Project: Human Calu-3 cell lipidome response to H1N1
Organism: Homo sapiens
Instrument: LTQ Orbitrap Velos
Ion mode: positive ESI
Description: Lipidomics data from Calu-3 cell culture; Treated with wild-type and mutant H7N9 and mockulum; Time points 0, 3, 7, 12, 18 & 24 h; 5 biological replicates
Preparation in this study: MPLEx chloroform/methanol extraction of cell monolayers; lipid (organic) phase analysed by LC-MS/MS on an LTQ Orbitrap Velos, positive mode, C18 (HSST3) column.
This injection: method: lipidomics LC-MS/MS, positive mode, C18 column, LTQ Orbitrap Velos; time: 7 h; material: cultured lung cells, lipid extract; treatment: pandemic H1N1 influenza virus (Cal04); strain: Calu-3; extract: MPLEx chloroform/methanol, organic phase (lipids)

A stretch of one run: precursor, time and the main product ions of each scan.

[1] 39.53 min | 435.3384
Product m/z: 141.119, 142.066, 210.844, 276.176, 277.167, 290.124, 291.158, 320.893, 322.912, 324.860
abundance: 130, 115, 112, 173, 194, 170, 181, 367, 1000, 345

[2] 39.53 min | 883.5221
Product m/z: 265.008, 283.019, 284.022, 285.023, 313.273, 314.277, 601.508, 621.484, 622.488, 623.491
abundance: 47, 1000, 299, 197, 62, 61, 106, 33, 44, 134

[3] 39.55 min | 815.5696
Product m/z: 125.000, 184.073, 185.077, 283.032, 317.755, 364.968, 371.691, 415.281, 423.271, 815.563
abundance: 25, 1000, 55, 21, 21, 23, 22, 107, 158, 925

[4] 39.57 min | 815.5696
Product m/z: 183.978, 415.365, 423.309, 531.142, 585.587, 728.786, 755.505, 756.379, 785.312, 797.717
abundance: 87, 556, 1000, 65, 89, 90, 268, 97, 109, 167

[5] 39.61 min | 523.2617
Product m/z: 131.062, 159.030, 215.029, 253.110, 271.231, 463.316, 467.254, 504.511, 505.328, 506.252
abundance: 84, 1000, 635, 497, 41, 72, 88, 110, 574, 77

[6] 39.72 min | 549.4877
Product m/z: 211.131, 237.252, 239.084, 265.209, 313.281, 321.212, 395.447, 475.492, 531.398, 549.495
abundance: 69, 111, 47, 170, 101, 58, 66, 44, 207, 1000

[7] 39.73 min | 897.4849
Product m/z: 280.973, 298.990, 313.273, 343.194, 399.220, 449.197, 637.423, 659.249, 753.436, 897.479
abundance: 203, 327, 607, 1000, 179, 112, 247, 83, 101, 309

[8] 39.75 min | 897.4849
Product m/z: 298.920, 313.224, 343.121, 479.137, 567.254, 585.229, 593.244, 637.475, 641.166, 655.439
abundance: 439, 98, 486, 167, 160, 255, 131, 1000, 113, 204

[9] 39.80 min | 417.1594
Product m/z: 158.995, 215.099, 223.060, 228.939, 279.051, 304.978, 335.149, 361.089, 399.162, 417.156
abundance: 50, 125, 105, 146, 447, 234, 296, 866, 55, 1000

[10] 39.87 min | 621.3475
Product m/z: 161.013, 225.005, 229.024, 239.037, 337.173, 351.274, 415.173, 509.225, 565.282, 621.344
abundance: 23, 78, 45, 71, 80, 22, 498, 22, 139, 1000

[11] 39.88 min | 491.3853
Product m/z: 339.352, 347.411, 425.353, 431.184, 446.482, 447.304, 460.094, 473.479, 474.193, 475.104
abundance: 106, 79, 85, 420, 270, 82, 105, 1000, 289, 146

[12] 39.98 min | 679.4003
Product m/z: 91.893, 115.080, 184.073, 276.692, 285.004, 353.386, 366.874, 537.133, 559.797, 621.346
abundance: 51, 50, 290, 48, 59, 47, 52, 295, 50, 1000

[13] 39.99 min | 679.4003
Product m/z: 263.261, 313.306, 367.279, 443.164, 559.096, 641.213, 660.617, 661.290, 667.057, 679.400
abundance: 70, 52, 195, 70, 44, 55, 66, 84, 51, 1000

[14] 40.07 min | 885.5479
Product m/z: 184.073, 185.076, 269.226, 283.018, 285.023, 287.234, 313.272, 339.289, 369.279, 625.517
abundance: 1000, 103, 85, 109, 88, 86, 70, 76, 165, 468

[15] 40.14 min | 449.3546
Product m/z: 141.185, 142.122, 290.177, 291.209, 307.255, 308.164, 309.235, 329.331, 431.308, 432.238
abundance: 404, 288, 179, 399, 255, 567, 1000, 187, 373, 126

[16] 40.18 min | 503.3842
Product m/z: 281.112, 323.289, 377.212, 415.232, 443.382, 445.433, 447.429, 459.548, 485.287, 486.385
abundance: 209, 131, 407, 155, 198, 135, 221, 216, 1000, 706

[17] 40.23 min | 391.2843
Product m/z: 113.075, 149.010, 166.921, 261.100, 279.149, 328.195, 331.006, 333.138, 373.231, 391.290
abundance: 298, 335, 286, 320, 856, 82, 73, 123, 268, 1000

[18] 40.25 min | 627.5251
Product m/z: 210.131, 269.226, 270.231, 322.377, 339.360, 340.244, 341.289, 344.308, 585.056, 609.476
abundance: 32, 98, 89, 34, 370, 1000, 702, 92, 54, 46

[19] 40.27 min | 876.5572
Product m/z: 492.683, 573.032, 615.588, 789.397, 791.721, 817.691, 821.483, 857.495, 858.453, 874.485
abundance: 320, 149, 168, 156, 357, 1000, 171, 229, 435, 181

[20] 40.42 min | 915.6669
Product m/z: 361.310, 469.267, 575.150, 621.653, 625.595, 655.460, 841.967, 855.796, 897.583, 907.399
abundance: 115, 1000, 137, 86, 108, 283, 103, 96, 300, 150

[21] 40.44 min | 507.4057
Product m/z: 224.963, 405.325, 447.301, 449.243, 461.268, 471.382, 477.470, 489.354, 490.172, 498.799
abundance: 80, 81, 293, 108, 109, 88, 115, 1000, 215, 93

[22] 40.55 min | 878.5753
Product m/z: 286.940, 622.181, 625.490, 693.649, 707.730, 793.725, 820.006, 826.973, 859.530, 860.478
abundance: 1000, 245, 230, 208, 244, 223, 426, 350, 212, 439

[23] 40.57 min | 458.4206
Product m/z: 174.110, 325.268, 326.371, 373.966, 400.336, 403.361, 440.455, 441.378, 448.732, 458.416
abundance: 315, 566, 107, 16, 13, 10, 121, 93, 9, 1000

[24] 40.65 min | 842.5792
Product m/z: 184.067, 245.189, 449.293, 450.411, 560.658, 657.653, 680.191, 755.656, 824.372, 825.444
abundance: 301, 311, 521, 420, 342, 364, 337, 329, 534, 1000

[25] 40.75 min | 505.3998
Product m/z: 289.351, 340.140, 360.219, 390.398, 444.967, 459.306, 470.248, 487.467, 488.398, 497.070
abundance: 286, 289, 325, 206, 342, 237, 262, 1000, 794, 528

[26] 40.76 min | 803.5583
Product m/z: 184.027, 204.145, 219.135, 220.173, 221.109, 617.079, 730.528, 784.541, 785.602, 786.519
abundance: 69, 87, 839, 549, 161, 82, 161, 77, 311, 1000

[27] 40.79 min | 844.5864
Product m/z: 659.656, 672.544, 732.563, 744.638, 784.221, 788.510, 794.519, 808.594, 826.558, 827.641
abundance: 1000, 376, 93, 83, 99, 893, 83, 118, 636, 197

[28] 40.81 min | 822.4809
Product m/z: 300.112, 543.381, 586.324, 604.464, 609.761, 696.105, 763.499, 787.021, 803.625, 805.043
abundance: 256, 231, 193, 567, 202, 173, 1000, 195, 215, 327

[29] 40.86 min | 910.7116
Product m/z: 474.200, 475.242, 649.408, 650.546, 651.581, 666.353, 692.642, 693.270, 851.584, 893.499
abundance: 109, 100, 625, 244, 1000, 258, 123, 362, 144, 208

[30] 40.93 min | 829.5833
Product m/z: 463.279, 490.162, 495.141, 566.196, 612.299, 614.503, 628.367, 637.437, 645.471, 811.422
abundance: 1000, 212, 229, 221, 384, 228, 315, 247, 519, 630

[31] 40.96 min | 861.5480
Product m/z: 438.159, 537.422, 579.438, 642.490, 643.152, 781.693, 802.116, 804.466, 806.437, 843.474
abundance: 339, 193, 697, 267, 1000, 407, 178, 386, 341, 570

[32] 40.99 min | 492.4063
Product m/z: 224.163, 236.246, 254.011, 256.183, 264.313, 270.268, 340.422, 447.319, 462.546, 473.152
abundance: 71, 1000, 48, 176, 902, 72, 60, 371, 133, 144

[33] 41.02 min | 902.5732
Product m/z: 430.376, 684.235, 804.494, 815.598, 817.691, 842.552, 843.537, 847.509, 849.584, 885.660
abundance: 191, 251, 201, 270, 299, 1000, 238, 198, 972, 194

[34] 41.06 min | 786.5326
Product m/z: 186.088, 498.147, 570.528, 572.347, 715.187, 726.629, 727.514, 742.341, 768.497, 769.261
abundance: 630, 438, 397, 411, 627, 454, 1000, 403, 671, 987

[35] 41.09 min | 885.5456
Product m/z: 184.072, 219.174, 265.009, 283.018, 284.022, 285.023, 339.289, 602.515, 603.523, 625.513
abundance: 64, 74, 33, 1000, 283, 179, 50, 64, 195, 115

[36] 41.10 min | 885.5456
Product m/z: 282.989, 284.049, 285.077, 449.318, 603.594, 623.672, 624.603, 625.575, 667.195, 867.561
abundance: 765, 218, 193, 60, 293, 151, 174, 1000, 96, 99

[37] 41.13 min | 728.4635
Product m/z: 184.027, 390.120, 604.587, 612.677, 625.073, 643.192, 668.560, 671.486, 696.934, 710.382
abundance: 1000, 401, 420, 544, 351, 526, 817, 384, 491, 520

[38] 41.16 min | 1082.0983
Product m/z: 601.064, 726.113, 779.926, 864.221, 908.485, 1024.678, 1040.255, 1047.978, 1064.356, 1065.111
abundance: 733, 264, 248, 509, 380, 356, 260, 292, 259, 1000

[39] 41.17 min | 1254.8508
Product m/z: 906.685, 974.389, 1036.954, 1091.548, 1102.714, 1169.288, 1194.708, 1216.368, 1218.482, 1238.022
abundance: 743, 417, 581, 544, 443, 474, 886, 418, 1000, 441

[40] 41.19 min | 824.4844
Product m/z: 300.155, 488.266, 520.358, 560.030, 606.032, 641.369, 697.655, 765.517, 781.187, 807.530
abundance: 167, 295, 398, 245, 964, 223, 195, 1000, 316, 201

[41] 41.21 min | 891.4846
Product m/z: 107.967, 152.006, 219.174, 241.156, 286.990, 370.173, 588.341, 672.254, 673.260, 806.507
abundance: 39, 264, 247, 208, 44, 632, 274, 43, 116, 1000

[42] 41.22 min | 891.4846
Product m/z: 287.074, 487.340, 631.513, 672.330, 673.303, 674.325, 806.569, 831.364, 873.009, 873.775
abundance: 17, 11, 17, 31, 135, 25, 1000, 13, 14, 24

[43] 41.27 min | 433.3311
Product m/z: 141.111, 149.009, 208.984, 275.121, 288.020, 313.258, 320.833, 321.665, 322.821, 345.048
abundance: 193, 127, 221, 654, 131, 171, 1000, 227, 785, 316

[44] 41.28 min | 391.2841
Product m/z: 148.993, 167.001, 187.169, 229.167, 279.147, 306.122, 317.325, 319.144, 350.352, 355.260
abundance: 1000, 394, 135, 195, 480, 404, 222, 176, 199, 395

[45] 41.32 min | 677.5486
Product m/z: 98.984, 104.107, 125.000, 184.073, 185.077, 186.077
abundance: 10, 14, 68, 1000, 282, 122

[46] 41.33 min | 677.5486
Product m/z: 184.009, 185.070, 186.001, 325.194, 432.313, 459.049, 493.185, 649.608, 659.490, 673.287
abundance: 1000, 278, 68, 28, 20, 61, 20, 25, 207, 23

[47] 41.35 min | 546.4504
Product m/z: 279.932, 315.717, 346.052, 462.219, 486.187, 488.227, 501.255, 518.234, 525.217, 529.059
abundance: 215, 438, 551, 242, 334, 162, 825, 429, 195, 1000

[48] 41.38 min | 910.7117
Product m/z: 626.729, 648.559, 650.675, 666.335, 669.638, 692.303, 693.225, 712.552, 833.632, 892.614
abundance: 451, 329, 1000, 675, 371, 357, 929, 438, 523, 539

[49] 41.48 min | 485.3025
Product m/z: 265.162, 377.859, 417.876, 425.303, 426.438, 452.303, 466.486, 467.388, 468.240, 483.307
abundance: 399, 397, 412, 679, 1000, 397, 532, 685, 604, 541

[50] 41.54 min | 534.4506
Product m/z: 302.174, 407.969, 449.310, 474.671, 476.486, 515.910, 516.589, 517.571, 532.206, 534.457
abundance: 59, 43, 45, 73, 39, 226, 442, 226, 48, 1000

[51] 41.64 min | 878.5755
Product m/z: 388.066, 566.549, 594.135, 693.785, 791.652, 793.768, 818.925, 819.757, 842.190, 860.486
abundance: 174, 149, 195, 244, 165, 250, 223, 1000, 182, 226

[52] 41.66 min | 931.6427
Product m/z: 184.074, 286.990, 287.994, 288.994, 305.000, 406.650, 412.248, 572.472, 881.517, 882.981
abundance: 73, 1000, 222, 121, 29, 30, 32, 32, 34, 30

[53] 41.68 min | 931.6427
Product m/z: 286.931, 288.008, 289.070, 671.578, 689.582, 809.571, 846.400, 871.200, 895.385, 913.605
abundance: 1000, 439, 180, 171, 454, 114, 121, 158, 115, 466

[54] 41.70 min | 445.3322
Product m/z: 192.856, 295.186, 355.429, 384.785, 427.403, 429.056
abundance: 77, 119, 86, 160, 306, 1000

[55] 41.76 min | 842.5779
Product m/z: 184.114, 262.316, 500.563, 518.551, 657.709, 680.755, 757.449, 783.488, 824.737, 825.719
abundance: 750, 899, 1000, 847, 844, 602, 470, 512, 752, 491

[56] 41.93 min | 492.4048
Product m/z: 269.160, 352.339, 368.183, 405.001, 432.242, 447.307, 449.975, 460.271, 474.528, 475.399
abundance: 243, 446, 155, 174, 318, 155, 141, 817, 1000, 687

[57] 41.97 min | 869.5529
Product m/z: 311.261, 390.167, 489.328, 516.293, 609.570, 728.261, 795.616, 810.314, 814.328, 852.066
abundance: 369, 322, 312, 309, 1000, 347, 440, 270, 355, 349

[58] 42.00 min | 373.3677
Product m/z: 188.033, 216.194, 281.348, 306.292, 314.090, 327.032, 332.124, 333.304, 355.335, 356.225
abundance: 153, 73, 118, 93, 139, 89, 86, 84, 1000, 173

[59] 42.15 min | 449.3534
Product m/z: 86.080, 99.133, 141.083, 142.113, 289.028, 290.194, 291.118, 308.307, 309.225, 431.435
abundance: 96, 189, 818, 509, 314, 1000, 773, 212, 225, 55

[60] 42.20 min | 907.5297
Product m/z: 282.973, 286.938, 287.962, 367.206, 625.658, 647.540, 665.569, 763.478, 847.906, 889.744
abundance: 190, 118, 35, 21, 90, 1000, 33, 40, 20, 20

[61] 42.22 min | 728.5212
Product m/z: 184.057, 185.012, 587.748, 631.695, 669.436, 671.299, 687.440, 711.674, 719.878, 728.510
abundance: 1000, 83, 103, 103, 154, 140, 162, 105, 76, 295

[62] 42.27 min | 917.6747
Product m/z: 286.998, 469.331, 470.340, 471.362, 472.061, 611.306, 637.366, 657.626, 881.614, 899.614
abundance: 25, 544, 1000, 553, 21, 35, 10, 10, 22, 25

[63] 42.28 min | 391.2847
Product m/z: 149.057, 241.256, 261.308, 278.261, 279.162, 348.126, 350.126, 358.954, 373.256, 374.246
abundance: 758, 139, 247, 211, 1000, 157, 583, 201, 451, 283

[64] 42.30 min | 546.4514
Product m/z: 332.083, 345.028, 346.212, 406.372, 440.382, 481.046, 490.377, 516.916, 528.415, 529.352
abundance: 124, 339, 671, 114, 150, 120, 125, 151, 374, 1000

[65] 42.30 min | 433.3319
Product m/z: 98.984, 100.988, 149.023, 172.976, 208.953, 210.950, 212.947, 313.272, 320.919, 322.915
abundance: 1000, 12, 52, 12, 200, 291, 36, 18, 49, 26

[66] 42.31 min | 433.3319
Product m/z: 135.014, 147.064, 208.959, 215.209, 237.070, 319.045, 320.989, 322.849, 416.049, 417.259
abundance: 169, 198, 295, 249, 205, 183, 1000, 372, 146, 190

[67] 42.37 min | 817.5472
Product m/z: 184.073, 185.077, 198.974, 219.174, 283.019, 367.098, 447.343, 461.204, 463.218, 535.505
abundance: 1000, 126, 290, 92, 517, 55, 91, 61, 73, 237

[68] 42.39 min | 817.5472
Product m/z: 199.024, 461.504, 463.286, 535.630, 536.236, 537.286, 599.339, 648.475, 730.577, 758.529
abundance: 259, 311, 365, 1000, 294, 340, 333, 402, 351, 277

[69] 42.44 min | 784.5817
Product m/z: 184.086, 424.989, 459.235, 460.521, 682.448, 710.972, 725.499, 741.543, 754.878, 766.581
abundance: 479, 199, 259, 192, 160, 197, 289, 174, 362, 1000

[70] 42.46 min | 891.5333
Product m/z: 282.913, 401.349, 581.338, 609.571, 631.540, 649.596, 711.531, 747.728, 804.693, 806.606
abundance: 297, 22, 20, 954, 1000, 199, 34, 26, 41, 44

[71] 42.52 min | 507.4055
Product m/z: 252.985, 423.078, 447.034, 447.837, 449.127, 464.472, 471.431, 489.373, 490.448, 491.155
abundance: 139, 141, 285, 196, 244, 149, 163, 1000, 305, 137

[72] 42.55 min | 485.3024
Product m/z: 353.263, 397.359, 421.941, 425.253, 429.175, 441.445, 449.435, 467.341, 468.291, 485.298
abundance: 97, 85, 50, 168, 64, 140, 74, 178, 57, 1000

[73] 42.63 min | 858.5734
Product m/z: 184.057, 282.966, 283.992, 576.561, 597.647, 598.604, 771.599, 799.566, 840.529, 841.484
abundance: 309, 496, 107, 126, 114, 1000, 216, 268, 255, 148

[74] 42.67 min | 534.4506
Product m/z: 272.281, 296.349, 447.302, 472.784, 474.328, 476.259, 486.986, 516.505, 517.417, 525.658
abundance: 62, 101, 150, 70, 101, 90, 78, 1000, 271, 111

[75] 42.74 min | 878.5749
Product m/z: 286.919, 485.044, 566.406, 757.367, 791.484, 793.593, 798.211, 815.393, 819.510, 860.242
abundance: 176, 141, 145, 140, 1000, 643, 174, 139, 852, 570

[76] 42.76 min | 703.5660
Product m/z: 425.344, 497.381, 573.275, 583.375, 605.556, 644.608, 647.789, 659.307, 685.294, 692.720
abundance: 493, 532, 656, 476, 1000, 813, 810, 493, 911, 488

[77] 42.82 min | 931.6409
Product m/z: 286.915, 287.939, 649.115, 667.667, 671.471, 689.560, 846.431, 895.659, 913.363, 914.422
abundance: 1000, 56, 50, 63, 130, 99, 48, 70, 112, 126

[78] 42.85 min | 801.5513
Product m/z: 184.188, 219.159, 332.226, 503.502, 579.536, 580.685, 741.556, 742.672, 783.822, 784.574
abundance: 273, 232, 275, 527, 367, 201, 439, 863, 1000, 421

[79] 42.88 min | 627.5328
Product m/z: 163.182, 265.307, 271.275, 289.270, 339.230, 340.378, 341.423, 342.387, 345.333, 627.528
abundance: 87, 215, 79, 148, 125, 72, 81, 125, 496, 1000

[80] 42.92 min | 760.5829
Product m/z: 184.007, 280.983, 505.198, 522.415, 575.517, 619.597, 662.480, 700.588, 742.693, 743.594
abundance: 1000, 23, 31, 30, 966, 44, 28, 39, 114, 32

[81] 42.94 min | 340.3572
Product m/z: 82.018, 96.060, 150.094, 180.220, 237.268, 248.286, 266.196, 296.026, 322.240
abundance: 151, 222, 409, 320, 501, 446, 1000, 315, 841

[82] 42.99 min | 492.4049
Product m/z: 107.986, 193.097, 327.096, 365.027, 371.209, 418.058, 435.298, 456.115, 464.363, 474.348
abundance: 218, 441, 633, 673, 379, 299, 302, 420, 291, 1000

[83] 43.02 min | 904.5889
Product m/z: 147.082, 184.073, 286.990, 289.166, 321.057, 322.731, 621.193, 720.597, 819.502, 884.976
abundance: 52, 288, 1000, 60, 62, 53, 60, 65, 127, 55

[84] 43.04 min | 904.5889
Product m/z: 286.957, 764.445, 817.592, 819.646, 831.502, 845.092, 845.750, 846.497, 868.436, 886.617
abundance: 689, 341, 470, 382, 270, 424, 469, 406, 291, 1000

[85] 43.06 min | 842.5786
Product m/z: 184.106, 500.536, 501.960, 624.455, 723.806, 757.598, 782.514, 783.594, 784.614, 824.595
abundance: 383, 620, 521, 545, 611, 629, 472, 1000, 508, 808

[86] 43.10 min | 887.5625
Product m/z: 445.148, 606.313, 625.747, 627.642, 655.542, 743.385, 802.471, 813.226, 827.321, 869.562
abundance: 320, 306, 340, 718, 277, 376, 376, 265, 277, 1000

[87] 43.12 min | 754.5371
Product m/z: 184.013, 434.019, 444.184, 466.128, 572.367, 667.497, 695.589, 699.536, 724.626, 736.801
abundance: 582, 265, 202, 184, 193, 246, 1000, 206, 224, 365

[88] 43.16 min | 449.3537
Product m/z: 99.122, 100.093, 141.166, 142.100, 143.140, 289.013, 290.210, 291.131, 308.280, 309.270
abundance: 140, 76, 528, 417, 114, 297, 899, 1000, 103, 157

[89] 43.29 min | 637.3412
Product m/z: 184.073, 185.076, 311.140, 367.203, 375.112, 431.174, 525.179, 581.241, 605.314, 637.341
abundance: 421, 72, 60, 96, 47, 294, 60, 129, 93, 1000

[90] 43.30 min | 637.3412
Product m/z: 372.985, 375.158, 376.011, 511.590, 512.601, 525.201, 542.446, 581.261, 581.887, 606.433
abundance: 17, 36, 24, 26, 20, 21, 23, 1000, 68, 61

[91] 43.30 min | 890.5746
Product m/z: 184.073, 248.102, 286.990, 287.993, 331.817, 369.839, 429.999, 463.213, 470.677, 803.547
abundance: 58, 27, 1000, 140, 29, 34, 28, 32, 27, 94

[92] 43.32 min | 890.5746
Product m/z: 286.957, 287.973, 592.259, 626.472, 707.944, 803.485, 805.433, 831.599, 872.683, 881.397
abundance: 1000, 157, 94, 65, 63, 313, 80, 109, 247, 80

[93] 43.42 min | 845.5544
Product m/z: 265.239, 459.334, 489.293, 503.614, 505.297, 507.317, 521.599, 585.605, 827.534, 845.554
abundance: 180, 438, 182, 230, 251, 615, 245, 375, 1000, 688

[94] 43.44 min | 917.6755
Product m/z: 282.964, 286.956, 469.343, 470.364, 471.428, 635.625, 647.269, 657.633, 830.641, 899.469
abundance: 56, 1000, 106, 283, 136, 96, 97, 187, 87, 164

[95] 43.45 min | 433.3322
Product m/z: 98.984, 149.023, 208.953, 210.950, 212.946, 313.273
abundance: 1000, 27, 101, 153, 13, 13

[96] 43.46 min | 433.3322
Product m/z: 208.978, 210.947, 213.016, 318.945, 320.289, 320.914, 321.837, 322.910, 324.063, 415.458
abundance: 76, 64, 28, 82, 21, 1000, 31, 780, 21, 39

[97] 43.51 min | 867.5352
Product m/z: 282.951, 401.184, 581.366, 585.520, 607.510, 608.238, 625.556, 687.516, 705.602, 723.519
abundance: 404, 24, 28, 1000, 824, 22, 140, 21, 19, 35

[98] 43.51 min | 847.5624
Product m/z: 120.966, 184.073, 222.013, 339.289, 389.304, 411.285, 459.249, 509.261, 648.502, 749.551
abundance: 330, 202, 1000, 241, 182, 118, 153, 208, 151, 113

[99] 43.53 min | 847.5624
Product m/z: 221.927, 428.517, 459.321, 464.321, 509.254, 537.523, 628.990, 648.588, 815.523, 829.601
abundance: 234, 189, 464, 247, 921, 209, 522, 254, 201, 1000

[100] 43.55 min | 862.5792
Product m/z: 369.405, 558.273, 677.791, 700.538, 701.693, 761.626, 775.517, 803.653, 822.949, 844.604
abundance: 210, 244, 241, 312, 189, 342, 1000, 252, 314, 897

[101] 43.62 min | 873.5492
Product m/z: 270.972, 517.171, 556.419, 591.487, 613.582, 668.394, 813.523, 815.786, 855.550, 856.544
abundance: 250, 194, 192, 448, 1000, 203, 374, 244, 924, 419

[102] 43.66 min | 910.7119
Product m/z: 265.007, 283.018, 284.022, 285.023, 308.972, 327.290, 343.194, 628.536, 629.541, 651.455
abundance: 53, 1000, 275, 177, 81, 57, 109, 49, 165, 56

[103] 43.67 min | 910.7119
Product m/z: 282.992, 284.040, 343.185, 613.313, 629.625, 649.572, 650.552, 651.566, 669.519, 893.535
abundance: 279, 99, 82, 109, 147, 107, 207, 1000, 251, 188

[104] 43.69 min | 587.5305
Product m/z: 203.156, 204.099, 269.211, 270.207, 271.203, 281.318, 282.334, 287.291, 288.279, 354.440
abundance: 173, 203, 661, 1000, 302, 187, 310, 202, 203, 164

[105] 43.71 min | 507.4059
Product m/z: 225.091, 253.006, 311.049, 431.120, 448.446, 462.384, 471.457, 477.422, 489.440, 490.309
abundance: 147, 118, 133, 101, 77, 179, 79, 172, 1000, 166

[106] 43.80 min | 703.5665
Product m/z: 184.124, 280.062, 311.045, 511.382, 644.771, 646.526, 658.590, 668.467, 674.294, 684.671
abundance: 1000, 190, 216, 170, 412, 241, 213, 172, 297, 348

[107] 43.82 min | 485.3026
Product m/z: 171.006, 280.993, 304.110, 329.171, 330.176, 343.187, 344.190, 345.194, 424.382
abundance: 201, 122, 119, 440, 1000, 339, 784, 144, 117

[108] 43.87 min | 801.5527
Product m/z: 184.079, 219.151, 371.090, 660.634, 703.348, 742.616, 783.450, 784.574, 785.571, 801.557
abundance: 505, 720, 190, 191, 342, 463, 930, 333, 229, 1000

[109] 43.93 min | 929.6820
Product m/z: 286.990, 326.928, 344.939, 367.169, 647.445, 648.449, 665.454, 666.459, 687.439, 767.399
abundance: 441, 261, 367, 286, 486, 111, 1000, 218, 136, 226

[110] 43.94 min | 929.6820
Product m/z: 286.945, 469.359, 483.369, 643.366, 647.457, 665.499, 666.487, 687.547, 767.566, 911.589
abundance: 81, 196, 160, 67, 50, 1000, 170, 165, 63, 102

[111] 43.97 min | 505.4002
Product m/z: 123.011, 165.128, 305.300, 349.326, 359.330, 408.098, 410.904, 487.486, 488.297, 489.147
abundance: 178, 195, 222, 263, 248, 193, 346, 1000, 371, 198

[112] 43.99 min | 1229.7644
Product m/z: 869.714, 883.554, 1071.164, 1132.536, 1168.597, 1169.761, 1208.664, 1210.777, 1211.907, 1220.949
abundance: 403, 453, 385, 536, 450, 560, 732, 718, 1000, 383

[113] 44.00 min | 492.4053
Product m/z: 236.222, 372.393, 374.437, 381.246, 407.071, 439.822, 456.029, 464.295, 474.476, 486.358
abundance: 228, 64, 126, 95, 74, 105, 204, 75, 1000, 103

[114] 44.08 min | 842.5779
Product m/z: 518.632, 657.756, 659.484, 671.676, 700.852, 702.730, 755.581, 757.690, 783.685, 824.535
abundance: 311, 278, 303, 266, 293, 304, 271, 412, 589, 1000

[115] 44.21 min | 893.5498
Product m/z: 282.923, 427.167, 607.367, 611.555, 633.543, 634.367, 651.523, 713.505, 731.555, 749.542
abundance: 325, 12, 13, 1000, 680, 12, 117, 15, 13, 13

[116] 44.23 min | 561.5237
Product m/z: 151.141, 169.022, 225.240, 263.269, 281.284, 319.311, 321.385, 501.250, 543.404, 544.624
abundance: 143, 145, 303, 295, 605, 221, 253, 218, 1000, 238

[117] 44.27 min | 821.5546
Product m/z: 464.299, 465.336, 483.290, 509.373, 561.532, 638.533, 723.593, 761.471, 762.925, 803.581
abundance: 759, 290, 239, 443, 226, 257, 562, 263, 458, 1000

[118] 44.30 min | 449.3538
Product m/z: 85.047, 99.028, 141.032, 142.146, 143.183, 289.163, 290.109, 291.099, 308.320, 431.399
abundance: 101, 107, 451, 444, 81, 360, 976, 1000, 98, 72
